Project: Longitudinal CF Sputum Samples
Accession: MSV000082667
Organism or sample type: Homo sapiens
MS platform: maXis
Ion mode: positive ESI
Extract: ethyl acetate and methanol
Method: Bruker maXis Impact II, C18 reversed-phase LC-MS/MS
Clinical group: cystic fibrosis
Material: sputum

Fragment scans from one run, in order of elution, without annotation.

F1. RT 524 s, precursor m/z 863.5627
(109.1072, 4)|(111.1190, 4)|(140.0643, 4)|(159.0933, 5)|(184.0724, 81)|(184.1313, 4)|(185.0716, 8)|(189.1613, 4)|(196.1070, 4)|(203.1740, 7)|(246.2250, 5)|(263.2415, 7)|(313.2696, 5)|(339.2915, 4)|(409.2275, 4)|(439.3449, 4)|(601.5174, 18)|(602.5224, 8)|(603.5329, 100)|(604.5350, 24)|(605.5406, 22)|(606.5486, 6)|(734.5759, 4)|(744.5869, 5)|(758.5773, 4)|(859.5983, 4)|(860.6323, 4)|(861.3911, 4)

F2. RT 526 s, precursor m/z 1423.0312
(184.0745, 19)|(315.2175, 3)|(590.4686, 3)|(629.5482, 2)|(718.5675, 10)|(719.5744, 7)|(720.5773, 9)|(723.5405, 3)|(734.5818, 3)|(735.5435, 3)|(744.5842, 4)|(756.5452, 10)|(757.5419, 5)|(758.5676, 49)|(759.5740, 12)|(760.5811, 100)|(761.5903, 53)|(762.6017, 24)|(763.6166, 3)|(767.6353, 3)|(768.5770, 3)|(769.6004, 3)|(772.6218, 4)|(786.6005, 4)|(788.5609, 3)|(806.5516, 5)|(817.5345, 3)|(1306.8087, 3)

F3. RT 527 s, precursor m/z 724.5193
(184.0728, 100)|(185.0749, 14)|(186.0770, 4)|(337.2726, 22)|(339.2861, 3)|(361.2745, 4)|(363.2899, 12)|(364.2626, 2)|(390.2790, 4)|(392.2917, 2)|(495.2605, 5)|(551.3245, 8)|(552.3353, 3)|(585.5233, 4)|(587.5400, 5)|(607.3881, 6)|(608.3958, 4)|(663.4531, 3)|(664.4568, 4)|(685.4344, 9)|(686.4371, 3)|(720.5901, 2)|(721.5911, 4)|(722.5927, 2)

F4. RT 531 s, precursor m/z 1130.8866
(184.1318, 2)|(467.2261, 3)|(468.4393, 100)|(468.5292, 4)|(469.4421, 27)|(470.4486, 11)|(526.4436, 3)|(628.5374, 2)|(658.3943, 2)|(718.5735, 3)|(740.5488, 2)|(741.5677, 2)|(742.5438, 2)|(744.5829, 5)|(746.6400, 2)|(756.5439, 4)|(760.5817, 4)|(768.5874, 2)|(782.5701, 3)|(787.6230, 2)|(808.5812, 2)|(809.5734, 3)|(810.6149, 4)

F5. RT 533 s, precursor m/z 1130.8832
(179.1048, 4)|(184.0725, 13)|(312.1359, 4)|(338.2009, 4)|(463.2309, 4)|(465.1682, 4)|(468.4410, 100)|(469.2018, 5)|(469.3439, 5)|(469.4424, 46)|(470.4459, 5)|(631.5651, 4)|(742.5701, 5)|(750.5259, 4)|(756.5616, 8)|(758.5641, 4)|(759.6029, 5)|(760.5663, 6)|(766.5779, 9)|(769.5799, 4)|(782.5623, 5)|(783.5536, 7)|(784.5793, 7)|(794.5976, 6)|(806.5554, 4)|(808.5842, 5)|(814.5800, 4)|(818.5962, 5)

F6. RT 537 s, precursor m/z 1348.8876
(366.1382, 3)|(661.4764, 2)|(663.4509, 8)|(664.4486, 9)|(665.4606, 6)|(666.4622, 3)|(685.4351, 100)|(686.4349, 40)|(686.5296, 2)|(686.6849, 3)|(687.4362, 9)|(687.4921, 3)|(688.4286, 4)|(735.5715, 3)|(742.5494, 2)|(756.5894, 3)|(770.6077, 3)|(783.5786, 2)|(808.5686, 4)|(809.6026, 2)|(812.5405, 2)|(818.5935, 3)|(850.5616, 2)|(1348.8783, 13)

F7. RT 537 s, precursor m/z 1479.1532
(184.0708, 13)|(728.5467, 13)|(734.5664, 15)|(736.5846, 6)|(746.6163, 6)|(748.5757, 6)|(750.5416, 7)|(754.5715, 13)|(758.5953, 7)|(760.6108, 9)|(764.7136, 6)|(766.5623, 6)|(773.6151, 8)|(774.6437, 7)|(782.5959, 6)|(783.5732, 6)|(785.5868, 6)|(810.5956, 10)|(811.6061, 7)|(812.5943, 6)|(814.5560, 19)|(814.6365, 9)|(815.5712, 9)|(816.5897, 10)|(818.5989, 100)|(819.6122, 16)|(820.6186, 17)|(1477.1412, 9)

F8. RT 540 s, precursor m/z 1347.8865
(184.0724, 5)|(512.1958, 3)|(579.4471, 3)|(663.4573, 38)|(664.4484, 46)|(664.6708, 3)|(665.4570, 9)|(681.4681, 5)|(685.4372, 100)|(686.4369, 44)|(686.5654, 3)|(687.4391, 13)|(688.4356, 3)|(756.5539, 4)|(760.5786, 5)|(767.5777, 5)|(782.5831, 4)|(792.5715, 3)|(792.6189, 7)|(806.5685, 3)|(810.5951, 4)|(811.6087, 3)|(815.5361, 3)|(820.5235, 3)|(1051.0604, 4)|(1345.7261, 3)|(1345.9838, 3)|(1347.8832, 16)

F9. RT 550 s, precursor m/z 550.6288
(93.0696, 10)|(117.9600, 10)|(125.0936, 11)|(126.9458, 8)|(129.0905, 5)|(132.0726, 9)|(149.0128, 9)|(177.0540, 7)|(177.1695, 12)|(180.1819, 10)|(184.0726, 19)|(184.9582, 8)|(188.9459, 6)|(213.0400, 7)|(269.9853, 9)|(335.1737, 8)|(352.1830, 11)|(353.1944, 8)|(355.1979, 14)|(363.2293, 7)|(375.2168, 6)|(393.1852, 7)|(461.3484, 8)|(478.3304, 9)|(490.1613, 6)|(491.3706, 5)|(504.3365, 7)|(550.6292, 100)

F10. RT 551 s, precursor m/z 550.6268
(115.0743, 6)|(117.9624, 5)|(123.1153, 6)|(128.0760, 8)|(130.0832, 5)|(168.9354, 4)|(184.0709, 7)|(187.0960, 4)|(209.0370, 5)|(217.1156, 6)|(235.1297, 5)|(235.1589, 4)|(251.1223, 4)|(277.1732, 6)|(278.1660, 4)|(299.3466, 5)|(307.2433, 5)|(338.2063, 5)|(354.2104, 5)|(359.2390, 6)|(376.3203, 5)|(409.2558, 6)|(421.2630, 6)|(430.3348, 7)|(447.2774, 5)|(550.6293, 100)

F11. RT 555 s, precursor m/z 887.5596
(86.1030, 10)|(184.0743, 92)|(185.1317, 8)|(190.1798, 8)|(191.1760, 8)|(203.1820, 9)|(204.1798, 7)|(283.0198, 49)|(299.1082, 7)|(341.2971, 15)|(361.2720, 8)|(384.0996, 7)|(389.3018, 7)|(625.5217, 11)|(626.5140, 13)|(627.5287, 100)|(628.5385, 38)|(629.5490, 26)|(630.5605, 11)|(695.3907, 8)|(719.5666, 7)|(754.5682, 7)|(770.6192, 7)|(771.6188, 10)|(772.6259, 8)|(818.6119, 7)|(825.5526, 7)|(852.6605, 7)

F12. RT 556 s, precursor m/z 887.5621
(139.1133, 9)|(157.0929, 8)|(163.1442, 7)|(173.0274, 8)|(175.1309, 7)|(184.0727, 79)|(191.1844, 7)|(203.1825, 7)|(211.0954, 9)|(269.2309, 9)|(283.0143, 11)|(326.0060, 9)|(341.3087, 19)|(342.3072, 7)|(460.2667, 10)|(567.3847, 7)|(625.5284, 11)|(626.5189, 7)|(627.5358, 100)|(628.5332, 31)|(629.5463, 39)|(630.5616, 10)|(683.5669, 8)|(703.5693, 7)|(770.6309, 9)|(771.5960, 10)|(824.8266, 7)|(885.5397, 11)
